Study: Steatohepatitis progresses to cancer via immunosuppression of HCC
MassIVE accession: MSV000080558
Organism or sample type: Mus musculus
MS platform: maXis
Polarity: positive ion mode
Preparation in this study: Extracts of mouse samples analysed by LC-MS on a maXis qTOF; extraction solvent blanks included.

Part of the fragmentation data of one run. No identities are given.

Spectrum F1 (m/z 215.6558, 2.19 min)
{"peaks": [[84.0788, 172], [86.0946, 736], [87.0977, 150], [118.0815, 143], [129.1005, 156], [130.0842, 395], [143.1167, 999], [144.0796, 158], [147.1119, 446], [170.0588, 180], [171.1105, 189], [173.9588, 89], [187.1458, 312], [191.9697, 83]]}

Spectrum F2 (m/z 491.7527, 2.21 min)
{"peaks": [[86.0941, 139], [120.0799, 999], [121.0832, 95], [240.1354, 149], [255.1456, 297], [276.1346, 206], [343.2088, 189], [347.1736, 94], [386.2054, 169], [424.7014, 110], [488.7296, 614], [489.2314, 504], [489.7324, 201], [491.7538, 399]]}

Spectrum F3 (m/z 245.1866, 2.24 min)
{"peaks": [[85.0251, 35], [86.0941, 696], [87.0983, 31], [120.0792, 43], [129.1005, 28], [132.1007, 44], [143.1169, 26], [199.1819, 29], [201.1187, 34], [245.1868, 999]]}

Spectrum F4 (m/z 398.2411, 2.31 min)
{"peaks": [[86.0945, 999], [141.1016, 94], [175.1179, 165], [199.1811, 889], [200.1830, 103], [227.1767, 880], [228.1788, 89], [229.1565, 209], [285.1566, 231], [298.2126, 273], [384.1908, 113], [396.2070, 325], [396.7088, 140], [398.2422, 828]]}

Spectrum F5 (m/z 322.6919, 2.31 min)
{"peaks": [[84.0794, 98], [86.0939, 999], [120.0810, 82], [129.1025, 130], [136.0782, 73], [143.1176, 86], [171.1107, 81], [175.1212, 145], [183.1121, 113], [201.1223, 475], [229.1184, 402], [232.1380, 93], [303.1773, 232], [322.6900, 322]]}

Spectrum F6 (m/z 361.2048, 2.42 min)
{"peaks": [[86.0945, 273], [120.0791, 312], [158.0958, 106], [201.1226, 141], [221.1286, 999], [222.1345, 127], [228.1331, 114], [229.1175, 344], [243.1342, 214], [249.1239, 434], [310.6804, 115], [352.1995, 104], [359.2304, 128], [361.2030, 641]]}

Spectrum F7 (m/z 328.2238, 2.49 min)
{"peaks": [[86.0939, 210], [116.0701, 69], [132.1002, 43], [136.0743, 37], [169.1321, 46], [183.1478, 61], [185.1657, 46], [197.1287, 71], [211.1450, 135], [213.1599, 269], [215.1393, 400], [216.1416, 41], [229.1546, 74], [328.2240, 999]]}

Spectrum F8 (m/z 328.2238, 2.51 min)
{"peaks": [[86.0947, 170], [100.0735, 35], [104.0526, 31], [116.0697, 182], [167.1552, 32], [185.1636, 69], [196.1329, 36], [211.1432, 41], [213.1603, 538], [215.1395, 93], [229.1546, 211], [230.1589, 31], [231.1675, 31], [328.2241, 999]]}

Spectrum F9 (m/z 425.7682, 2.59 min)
{"peaks": [[86.0943, 231], [110.0695, 241], [120.0797, 101], [129.1012, 104], [136.0744, 106], [173.1289, 130], [213.1225, 98], [215.1389, 324], [223.1565, 97], [229.1536, 247], [293.1172, 119], [423.2612, 78], [424.2140, 126], [425.7683, 999]]}

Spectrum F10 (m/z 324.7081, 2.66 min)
{"peaks": [[84.0787, 211], [86.0946, 999], [87.0978, 90], [120.0797, 531], [129.1010, 191], [130.0848, 145], [147.1140, 244], [175.1177, 113], [186.1237, 113], [199.1814, 725], [204.1339, 245], [227.1772, 249], [275.1719, 253], [324.7100, 255]]}

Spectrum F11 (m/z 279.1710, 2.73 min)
{"peaks": [[84.0783, 134], [86.0945, 526], [120.0796, 999], [121.0830, 136], [126.0538, 65], [132.1030, 77], [166.0854, 141], [209.0626, 72], [227.1751, 67], [233.1685, 136], [248.1269, 70], [260.1095, 65], [271.1749, 64], [279.1715, 859]]}

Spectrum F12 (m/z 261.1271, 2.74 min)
{"peaks": [[86.0911, 218], [102.0359, 449], [103.0391, 70], [132.0087, 70], [132.1036, 248], [172.0837, 101], [174.9216, 75], [187.1091, 75], [215.1187, 229], [236.8017, 80], [243.1233, 80], [250.1081, 77], [252.1363, 94], [261.1241, 999]]}

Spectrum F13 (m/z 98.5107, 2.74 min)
{"peaks": [[87.5026, 118], [96.0112, 145], [98.5103, 999]]}

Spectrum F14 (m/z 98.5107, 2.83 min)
{"peaks": [[87.0024, 840], [95.0123, 283], [95.0295, 256], [96.0073, 999]]}

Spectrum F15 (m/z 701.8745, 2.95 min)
{"peaks": [[136.0754, 151], [173.0900, 132], [198.1308, 121], [199.1094, 123], [216.1356, 130], [244.1316, 177], [357.2133, 180], [565.3154, 138], [698.3561, 156], [698.3916, 126], [698.8498, 251], [699.3599, 142], [699.4141, 176], [701.8699, 999]]}

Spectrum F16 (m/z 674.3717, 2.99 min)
{"peaks": [[86.0938, 149], [120.0798, 263], [129.1029, 255], [136.0775, 152], [159.0876, 193], [173.0916, 184], [173.1307, 231], [215.1395, 266], [254.1505, 189], [314.1748, 151], [543.2717, 180], [671.3456, 200], [672.3604, 233], [674.3721, 999]]}

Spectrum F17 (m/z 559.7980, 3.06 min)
{"peaks": [[86.0958, 350], [129.1037, 376], [130.0853, 275], [136.0751, 336], [147.1127, 420], [159.0890, 450], [215.1379, 361], [275.1750, 336], [557.2627, 304], [557.3141, 460], [557.3519, 330], [557.8148, 287], [558.2725, 260], [559.8027, 999]]}

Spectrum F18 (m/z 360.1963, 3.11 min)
{"peaks": [[84.0772, 83], [86.0938, 357], [104.0500, 126], [116.0698, 88], [120.0794, 182], [132.0997, 88], [147.1156, 88], [201.1044, 110], [201.1233, 82], [227.1446, 76], [229.1032, 85], [229.1553, 999], [243.1228, 99], [360.1967, 698]]}

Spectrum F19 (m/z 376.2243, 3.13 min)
{"peaks": [[86.0953, 140], [120.0793, 365], [129.1037, 51], [217.1341, 252], [218.1429, 64], [229.1551, 393], [230.1587, 56], [233.1643, 73], [245.1296, 277], [261.1670, 59], [263.1378, 81], [279.1700, 73], [326.1305, 76], [376.2241, 999]]}

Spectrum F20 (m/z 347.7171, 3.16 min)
{"peaks": [[86.0942, 999], [87.0985, 211], [110.0699, 374], [120.0791, 104], [132.1003, 697], [178.1339, 394], [203.1389, 130], [223.1561, 390], [233.1462, 183], [251.1502, 617], [282.1692, 280], [292.2081, 90], [302.1645, 110], [344.1755, 163]]}

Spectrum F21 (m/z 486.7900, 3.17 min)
{"peaks": [[86.0947, 959], [120.0794, 610], [127.0892, 289], [129.1000, 387], [147.1131, 320], [155.0814, 661], [215.1388, 754], [234.1476, 307], [272.1670, 410], [372.1900, 331], [415.7526, 365], [484.2485, 338], [484.3130, 928], [486.7901, 999]]}

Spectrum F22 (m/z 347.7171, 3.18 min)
{"peaks": [[86.0943, 999], [87.0954, 43], [110.0696, 188], [132.1009, 977], [133.1050, 73], [178.1337, 136], [203.1380, 246], [223.1552, 261], [233.1424, 76], [247.1493, 71], [251.1511, 245], [252.1571, 49], [282.1706, 236], [344.1742, 58]]}

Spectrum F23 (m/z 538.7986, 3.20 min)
{"peaks": [[86.0953, 257], [120.0795, 135], [136.0769, 119], [185.1611, 106], [213.1185, 111], [213.1586, 98], [233.1293, 136], [432.7244, 999], [433.2241, 455], [433.7298, 111], [536.2807, 121], [536.7903, 96], [537.2910, 139], [538.7992, 170]]}

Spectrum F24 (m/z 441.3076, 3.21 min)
{"peaks": [[86.0947, 609], [129.1037, 203], [183.1469, 159], [185.1647, 261], [211.1418, 208], [217.1535, 268], [227.1773, 205], [229.1559, 999], [231.1703, 160], [326.2061, 199], [326.2487, 194], [439.2345, 160], [439.2908, 490], [441.3096, 690]]}

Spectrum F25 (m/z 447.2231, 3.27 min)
{"peaks": [[86.0949, 478], [110.0697, 484], [120.0801, 928], [132.1057, 289], [141.0640, 293], [147.1092, 565], [159.0927, 693], [173.1258, 286], [186.0891, 420], [197.1290, 424], [207.1114, 313], [444.7627, 272], [445.2240, 279], [447.2243, 999]]}

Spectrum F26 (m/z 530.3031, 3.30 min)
{"peaks": [[86.0951, 836], [120.0811, 271], [129.0988, 287], [136.0765, 342], [143.1183, 195], [171.1112, 188], [183.1476, 198], [185.0920, 195], [201.1266, 253], [215.1367, 278], [229.1559, 427], [467.2128, 184], [528.2765, 324], [530.3052, 999]]}

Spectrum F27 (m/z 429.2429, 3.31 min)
{"peaks": [[86.0943, 971], [120.0794, 999], [129.1010, 525], [136.0762, 218], [173.1298, 523], [201.1236, 530], [207.1122, 706], [215.1415, 233], [227.1766, 201], [235.1083, 288], [244.1651, 337], [298.2134, 205], [427.2347, 407], [429.2402, 364]]}

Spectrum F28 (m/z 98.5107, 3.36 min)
{"peaks": [[74.9496, 254], [77.9968, 238], [87.0012, 999], [96.0094, 238]]}

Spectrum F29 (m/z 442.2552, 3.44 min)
{"peaks": [[86.0936, 152], [116.0698, 271], [129.1005, 98], [136.0742, 83], [200.1290, 253], [211.1445, 115], [215.1396, 535], [228.1236, 679], [229.1263, 107], [327.1903, 999], [328.1982, 155], [439.2961, 97], [440.2977, 188], [442.2530, 146]]}

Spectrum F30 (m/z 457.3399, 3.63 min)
{"peaks": [[86.0941, 999], [120.0794, 257], [143.1151, 301], [183.1504, 254], [185.1661, 239], [199.1802, 245], [211.1403, 414], [213.1588, 458], [215.1395, 431], [216.1457, 242], [231.1686, 301], [245.1847, 597], [455.3236, 517], [457.3429, 739]]}

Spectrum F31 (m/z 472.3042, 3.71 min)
{"peaks": [[86.0942, 549], [120.0782, 902], [129.1009, 207], [159.0938, 233], [184.1083, 175], [212.1028, 326], [233.1669, 671], [243.1229, 143], [245.1280, 139], [261.1608, 370], [374.2381, 175], [470.2320, 182], [470.7570, 141], [472.3023, 999]]}

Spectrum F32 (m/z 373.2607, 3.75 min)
{"peaks": [[86.0952, 509], [118.0849, 177], [120.0806, 243], [144.0816, 394], [161.1081, 168], [185.1630, 187], [213.1572, 204], [215.1242, 335], [243.1164, 401], [261.1799, 230], [274.1934, 230], [353.2462, 260], [371.2259, 184], [373.2556, 999]]}

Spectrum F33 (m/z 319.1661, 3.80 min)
{"peaks": [[86.0953, 111], [134.0603, 167], [148.0759, 591], [149.0797, 249], [166.0868, 793], [176.0698, 145], [194.0818, 999], [195.0861, 147], [273.1727, 160], [291.1718, 297], [301.1552, 500], [302.1556, 121], [317.2001, 119], [319.1681, 754]]}

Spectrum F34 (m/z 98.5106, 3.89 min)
{"peaks": [[77.9981, 181], [86.0041, 73], [87.0016, 161], [95.0168, 96], [95.0318, 113], [96.0084, 999]]}

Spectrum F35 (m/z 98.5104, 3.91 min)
{"peaks": [[86.0054, 311], [86.9984, 869], [90.9464, 169], [95.0103, 532], [96.0050, 999]]}

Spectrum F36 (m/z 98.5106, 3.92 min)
{"peaks": [[86.0048, 95], [87.0027, 999], [88.0154, 125], [96.0081, 808]]}

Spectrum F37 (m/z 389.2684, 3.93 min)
{"peaks": [[86.0953, 338], [95.0825, 246], [120.0790, 242], [134.0538, 173], [198.1315, 324], [253.1941, 237], [276.1590, 173], [297.1286, 169], [335.2329, 210], [353.2438, 602], [371.2614, 999], [372.2630, 452], [373.1712, 251], [389.2707, 661]]}

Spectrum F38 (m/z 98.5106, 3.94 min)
{"peaks": [[77.9972, 122], [79.0129, 54], [86.0040, 126], [87.0025, 999], [87.9046, 42], [90.9450, 80], [95.9777, 149], [96.0086, 536], [96.0381, 157]]}

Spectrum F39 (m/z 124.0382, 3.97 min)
{"peaks": [[83.0583, 53], [84.9574, 55], [113.9600, 97], [115.9382, 46], [124.0382, 999]]}

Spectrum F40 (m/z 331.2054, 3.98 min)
{"peaks": [[95.0843, 32], [132.0127, 36], [210.1485, 32], [210.1859, 281], [211.1882, 59], [225.1380, 52], [240.1753, 41], [251.1497, 86], [268.1721, 144], [285.1932, 58], [286.1811, 109], [314.1815, 87], [329.2513, 31], [331.2053, 999]]}

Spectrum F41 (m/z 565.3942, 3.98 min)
{"peaks": [[84.0416, 33], [86.0936, 123], [120.0797, 104], [129.1001, 86], [169.1317, 41], [201.1290, 32], [407.7477, 35], [484.3028, 43], [562.2664, 52], [562.3184, 64], [562.6102, 42], [562.6537, 38], [563.2610, 63], [565.3964, 999]]}

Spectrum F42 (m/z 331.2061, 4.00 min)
{"peaks": [[95.0840, 25], [131.0847, 37], [165.1285, 21], [210.1859, 219], [268.1743, 166], [270.1727, 37], [285.2036, 44], [286.1888, 23], [313.1983, 26], [314.1809, 117], [315.1852, 23], [329.1973, 24], [329.2172, 26], [331.2060, 999]]}

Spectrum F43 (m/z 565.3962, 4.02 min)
{"peaks": [[86.0922, 186], [120.0800, 83], [129.1013, 137], [136.0735, 103], [143.1215, 83], [153.0996, 100], [159.0929, 114], [175.1154, 90], [187.1064, 93], [562.2918, 114], [562.3162, 120], [563.2757, 121], [563.3599, 134], [565.4011, 999]]}

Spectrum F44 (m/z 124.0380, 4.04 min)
{"peaks": [[83.0583, 40], [89.9363, 69], [90.0065, 33], [113.9600, 78], [114.9680, 57], [116.9321, 47], [124.0378, 999]]}

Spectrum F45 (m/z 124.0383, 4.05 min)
{"peaks": [[79.0346, 60], [79.0547, 39], [91.0249, 51], [100.9452, 129], [112.0145, 51], [113.9625, 64], [115.9611, 42], [124.0377, 999]]}

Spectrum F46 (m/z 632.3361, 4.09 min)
{"peaks": [[86.0947, 506], [120.0797, 275], [129.1010, 432], [136.0779, 429], [185.1649, 224], [217.1342, 237], [365.1815, 211], [497.2830, 224], [500.2912, 208], [536.2325, 221], [621.3305, 285], [629.3837, 266], [629.8594, 227], [632.3366, 999]]}

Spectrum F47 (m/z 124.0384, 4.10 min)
{"peaks": [[99.9466, 100], [102.9504, 57], [111.9939, 98], [113.9628, 92], [124.0396, 999]]}

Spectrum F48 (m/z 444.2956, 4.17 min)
{"peaks": [[99.0843, 78], [120.0800, 56], [123.1221, 61], [177.1687, 81], [219.1751, 55], [265.1765, 56], [301.1988, 82], [327.2330, 64], [349.2093, 78], [371.2542, 81], [416.6590, 69], [431.8702, 80], [442.2307, 141], [444.2975, 999]]}

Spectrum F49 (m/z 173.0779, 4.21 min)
{"peaks": [[84.9555, 96], [98.0594, 81], [114.9457, 90], [121.0070, 51], [125.9612, 75], [131.9355, 114], [139.0203, 84], [150.0139, 243], [157.1176, 69], [167.0097, 171], [169.1889, 39], [173.0771, 999]]}

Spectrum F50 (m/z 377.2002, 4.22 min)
{"peaks": [[99.0801, 279], [105.0679, 116], [149.1312, 163], [151.1131, 314], [163.1087, 128], [179.1406, 186], [193.1617, 123], [275.2019, 165], [277.2168, 999], [278.2182, 186], [295.2286, 727], [296.2271, 142], [355.1828, 116], [377.1968, 112]]}

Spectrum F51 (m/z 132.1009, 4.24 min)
{"peaks": [[86.0948, 442], [107.0222, 85], [114.9679, 62], [115.9604, 75], [122.0203, 85], [132.1023, 999]]}

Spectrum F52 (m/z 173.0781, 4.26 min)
{"peaks": [[90.9363, 105], [121.0116, 112], [131.9297, 84], [131.9520, 130], [132.0017, 40], [141.9467, 81], [149.9625, 74], [150.0137, 214], [154.9664, 50], [156.1732, 62], [167.0081, 99], [173.0766, 999]]}

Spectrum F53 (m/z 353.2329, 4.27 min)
{"peaks": [[83.0467, 55], [101.0574, 199], [111.0417, 173], [121.0987, 69], [129.0555, 110], [181.0875, 78], [185.0947, 55], [189.1639, 123], [317.2113, 218], [318.2151, 112], [335.2226, 311], [351.1762, 70], [351.2139, 104], [353.2333, 999]]}

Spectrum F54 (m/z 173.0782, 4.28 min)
{"peaks": [[90.9006, 67], [100.0833, 53], [121.0037, 38], [128.0688, 44], [130.9975, 59], [131.9286, 67], [132.0031, 147], [133.9249, 42], [134.9987, 84], [139.0181, 48], [149.0059, 42], [149.9398, 124], [150.0146, 235], [173.0791, 999]]}

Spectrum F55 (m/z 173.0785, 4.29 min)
{"peaks": [[85.0956, 111], [90.9002, 77], [131.9280, 456], [132.0018, 73], [132.9589, 80], [139.0149, 100], [143.9679, 107], [149.0033, 73], [149.9385, 165], [150.0130, 291], [155.1014, 84], [156.0948, 73], [167.9465, 180], [173.0771, 999]]}

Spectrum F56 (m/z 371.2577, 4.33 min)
{"peaks": [[143.0871, 139], [157.1020, 155], [219.1465, 170], [222.1351, 139], [228.1420, 130], [239.1788, 127], [243.0384, 121], [243.1376, 161], [293.2203, 121], [337.2412, 223], [353.2484, 551], [354.2567, 213], [369.1852, 207], [371.2600, 999]]}

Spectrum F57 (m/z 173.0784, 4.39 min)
{"peaks": [[105.0082, 77], [109.9574, 54], [129.0661, 51], [130.9670, 117], [131.0916, 94], [131.9310, 146], [131.9741, 57], [132.0036, 100], [133.9243, 63], [139.0167, 74], [149.9380, 143], [150.0123, 188], [151.1385, 97], [173.0784, 999]]}

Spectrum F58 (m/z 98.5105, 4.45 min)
{"peaks": [[77.9967, 111], [86.0049, 181], [87.0026, 999], [95.0116, 108], [96.0083, 592]]}

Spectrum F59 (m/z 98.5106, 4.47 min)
{"peaks": [[77.0017, 197], [77.9965, 160], [87.0037, 999], [90.9451, 190], [95.0104, 168], [96.0086, 226]]}

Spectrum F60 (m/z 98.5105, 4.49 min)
{"peaks": [[86.0055, 162], [87.0023, 999], [87.1222, 88], [88.9512, 169], [92.0002, 230], [96.0105, 587]]}

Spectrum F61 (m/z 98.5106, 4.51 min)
{"peaks": [[78.0024, 67], [86.0043, 167], [87.0034, 999], [95.0105, 126], [96.0077, 364]]}

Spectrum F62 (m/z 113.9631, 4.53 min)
{"peaks": [[90.9457, 413], [100.9404, 158], [111.9625, 90], [113.9630, 999]]}

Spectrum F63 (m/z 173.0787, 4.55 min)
{"peaks": [[88.0135, 69], [121.0065, 53], [130.0041, 53], [131.9282, 61], [132.0023, 92], [132.0856, 46], [132.9584, 69], [148.9987, 66], [149.9543, 76], [150.0141, 206], [151.0101, 71], [167.0143, 135], [167.9457, 53], [173.0793, 999]]}

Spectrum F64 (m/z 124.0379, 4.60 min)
{"peaks": [[90.9456, 46], [112.0205, 67], [113.9611, 65], [122.0766, 40], [124.0367, 999]]}

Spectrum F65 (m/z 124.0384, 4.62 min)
{"peaks": [[96.0438, 94], [99.9478, 60], [100.0274, 80], [108.0460, 46], [113.9567, 94], [124.0382, 999]]}

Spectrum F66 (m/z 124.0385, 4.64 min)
{"peaks": [[109.0262, 47], [113.9632, 104], [124.0379, 999]]}

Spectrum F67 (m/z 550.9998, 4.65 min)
{"peaks": [[86.0955, 540], [110.0681, 107], [129.1008, 237], [131.0808, 311], [159.0794, 353], [282.1234, 212], [395.2043, 132], [398.2084, 152], [430.2997, 199], [431.3233, 116], [443.2480, 123], [526.9985, 192], [549.3793, 205], [550.9992, 999]]}

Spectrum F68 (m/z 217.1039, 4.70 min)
{"peaks": [[96.0845, 53], [132.9492, 63], [133.0907, 48], [175.9523, 108], [194.1575, 38], [195.0195, 45], [198.0934, 103], [201.1122, 66], [207.9433, 61], [217.1046, 999]]}

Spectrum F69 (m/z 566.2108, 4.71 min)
{"peaks": [[355.2657, 44], [371.2620, 35], [409.2028, 96], [427.2195, 288], [428.2191, 92], [445.2261, 566], [446.2321, 111], [463.2390, 106], [525.1815, 191], [526.1947, 39], [529.2075, 38], [543.1924, 999], [544.2028, 218], [545.1970, 48]]}

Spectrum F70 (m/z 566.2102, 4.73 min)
{"peaks": [[86.0934, 41], [371.2579, 43], [407.1990, 40], [409.2085, 91], [427.2159, 375], [428.2186, 78], [445.2289, 474], [446.2322, 75], [463.2342, 64], [525.1850, 165], [526.1897, 37], [543.1939, 999], [544.1985, 192], [545.1976, 90]]}

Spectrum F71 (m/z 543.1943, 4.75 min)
{"peaks": [[197.1395, 368], [280.1289, 249], [342.9236, 290], [395.4818, 258], [429.2362, 281], [443.1891, 442], [445.2316, 681], [498.4931, 359], [507.4982, 539], [508.0110, 313], [522.2328, 456], [525.1780, 617], [541.2920, 239], [543.1964, 999]]}

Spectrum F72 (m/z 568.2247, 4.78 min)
{"peaks": [[393.2127, 212], [411.2203, 429], [412.2254, 96], [429.2324, 307], [447.2435, 217], [448.2449, 74], [465.2567, 99], [509.1880, 89], [510.1848, 53], [527.1980, 630], [528.1985, 134], [545.2104, 999], [546.2099, 146], [547.2066, 64]]}

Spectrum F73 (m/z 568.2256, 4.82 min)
{"peaks": [[393.2090, 176], [411.2224, 407], [412.2242, 114], [429.2306, 208], [430.2376, 93], [447.2404, 244], [448.2447, 74], [465.2558, 88], [509.1872, 78], [527.1981, 557], [528.2033, 110], [545.2098, 999], [546.2129, 209], [547.2180, 91]]}

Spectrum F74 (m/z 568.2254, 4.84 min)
{"peaks": [[393.2111, 288], [411.2197, 484], [412.2257, 133], [429.2302, 390], [430.2371, 90], [447.2425, 233], [448.2438, 90], [465.2505, 97], [509.1893, 120], [527.1984, 660], [528.2007, 192], [545.2092, 999], [546.2137, 170], [547.2041, 91]]}

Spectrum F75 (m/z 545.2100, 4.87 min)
{"peaks": [[355.2634, 236], [373.2774, 159], [393.2144, 176], [409.1810, 400], [411.2239, 511], [427.1906, 238], [429.2363, 256], [429.3009, 291], [447.2394, 184], [448.2337, 165], [509.1836, 159], [527.1976, 363], [543.1754, 480], [545.2092, 999]]}

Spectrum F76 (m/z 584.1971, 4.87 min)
{"peaks": [[389.1557, 162], [407.1669, 237], [409.1817, 999], [410.1844, 189], [427.1941, 626], [428.1981, 231], [525.1600, 197], [527.2059, 174], [543.1709, 836], [544.1796, 183], [545.2014, 199], [561.1882, 391], [562.1809, 180], [563.1851, 148]]}

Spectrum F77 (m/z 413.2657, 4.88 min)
{"peaks": [[121.0624, 25], [147.1164, 30], [167.1129, 35], [239.1261, 30], [284.1177, 27], [295.2124, 39], [336.1730, 26], [372.1441, 35], [373.2020, 24], [396.2316, 24], [407.3192, 32], [411.1444, 29], [411.2705, 31], [413.2696, 999]]}

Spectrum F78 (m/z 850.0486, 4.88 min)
{"peaks": [[373.2835, 39], [563.9559, 55], [675.9819, 76], [695.9943, 43], [807.9988, 999], [808.9963, 158], [850.0444, 352]]}

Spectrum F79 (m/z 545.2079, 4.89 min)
{"peaks": [[355.2624, 434], [373.2731, 375], [393.2145, 137], [407.1683, 279], [409.1841, 255], [410.1905, 188], [411.2188, 403], [427.1983, 209], [428.1957, 144], [429.2358, 155], [507.9998, 133], [527.1982, 733], [543.1708, 388], [545.2103, 999]]}

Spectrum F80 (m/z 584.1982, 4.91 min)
{"peaks": [[355.2625, 146], [407.1665, 225], [409.1814, 999], [410.1881, 182], [427.1928, 614], [428.1993, 155], [445.2088, 199], [525.1603, 311], [542.1696, 132], [543.1691, 917], [544.1669, 226], [545.2026, 148], [561.1834, 384], [562.1845, 111]]}

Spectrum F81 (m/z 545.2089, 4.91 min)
{"peaks": [[355.2669, 338], [393.2112, 229], [409.1868, 352], [411.2221, 369], [427.1860, 190], [429.2394, 215], [429.3124, 763], [447.2448, 243], [498.4917, 208], [507.5056, 218], [527.2020, 616], [528.1915, 193], [543.1753, 419], [545.2083, 999]]}

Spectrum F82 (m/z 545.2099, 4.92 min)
{"peaks": [[355.2616, 462], [409.1827, 529], [411.2170, 414], [411.2815, 194], [429.3034, 776], [430.3031, 502], [445.2013, 226], [447.2439, 223], [498.4927, 223], [518.1942, 199], [522.2507, 372], [527.2007, 608], [543.1844, 377], [545.2075, 999]]}

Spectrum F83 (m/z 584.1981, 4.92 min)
{"peaks": [[405.1496, 100], [407.1710, 231], [408.1766, 109], [409.1841, 901], [410.1913, 175], [425.1801, 120], [427.1927, 768], [445.2053, 139], [463.2161, 113], [525.1627, 304], [543.1723, 999], [544.1810, 234], [545.1982, 184], [561.1846, 444]]}

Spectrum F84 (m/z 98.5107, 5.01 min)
{"peaks": [[77.9969, 428], [86.0043, 257], [86.9876, 250], [87.0032, 699], [88.0062, 243], [96.0090, 999], [96.0925, 121]]}

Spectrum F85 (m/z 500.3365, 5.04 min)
{"peaks": [[129.1013, 51], [150.1282, 26], [192.0774, 24], [210.1369, 43], [212.1458, 27], [249.1694, 24], [262.1844, 31], [311.2049, 31], [312.1997, 37], [346.9733, 24], [381.2744, 27], [436.3178, 49], [445.2071, 28], [500.3370, 999]]}

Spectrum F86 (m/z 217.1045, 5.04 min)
{"peaks": [[93.0683, 79], [117.1008, 85], [129.0779, 112], [132.9608, 133], [137.0653, 79], [165.1181, 85], [168.0723, 100], [174.9505, 91], [176.9739, 100], [192.9900, 85], [193.1410, 79], [195.0169, 85], [207.1283, 85], [217.1050, 999]]}

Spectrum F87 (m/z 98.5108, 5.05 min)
{"peaks": [[86.0005, 160], [87.0021, 912], [88.0025, 115], [96.0075, 999], [96.9676, 82]]}

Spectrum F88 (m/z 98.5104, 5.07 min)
{"peaks": [[77.9961, 178], [79.0169, 196], [86.0056, 172], [87.0024, 545], [88.0028, 147], [96.0075, 999]]}

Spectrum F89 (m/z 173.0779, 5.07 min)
{"peaks": [[84.9592, 62], [109.9580, 62], [131.9332, 95], [132.0038, 162], [137.9655, 76], [139.0009, 73], [145.1283, 67], [149.9393, 76], [150.0109, 48], [154.9672, 73], [155.9760, 67], [167.9250, 45], [167.9501, 81], [173.0780, 999]]}

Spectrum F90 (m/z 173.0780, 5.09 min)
{"peaks": [[113.0947, 68], [127.0862, 93], [131.0003, 82], [131.9275, 93], [132.0016, 54], [133.0068, 46], [143.0698, 86], [149.9367, 146], [150.0085, 107], [162.1019, 157], [173.0785, 999]]}

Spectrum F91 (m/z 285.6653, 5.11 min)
{"peaks": [[159.1158, 146], [179.0865, 183], [206.1181, 309], [215.1197, 486], [224.1250, 932], [233.1301, 874], [242.1361, 802], [251.1426, 734], [254.1484, 195], [260.1453, 999], [263.1529, 318], [272.1567, 693], [274.1579, 258], [283.1627, 152]]}
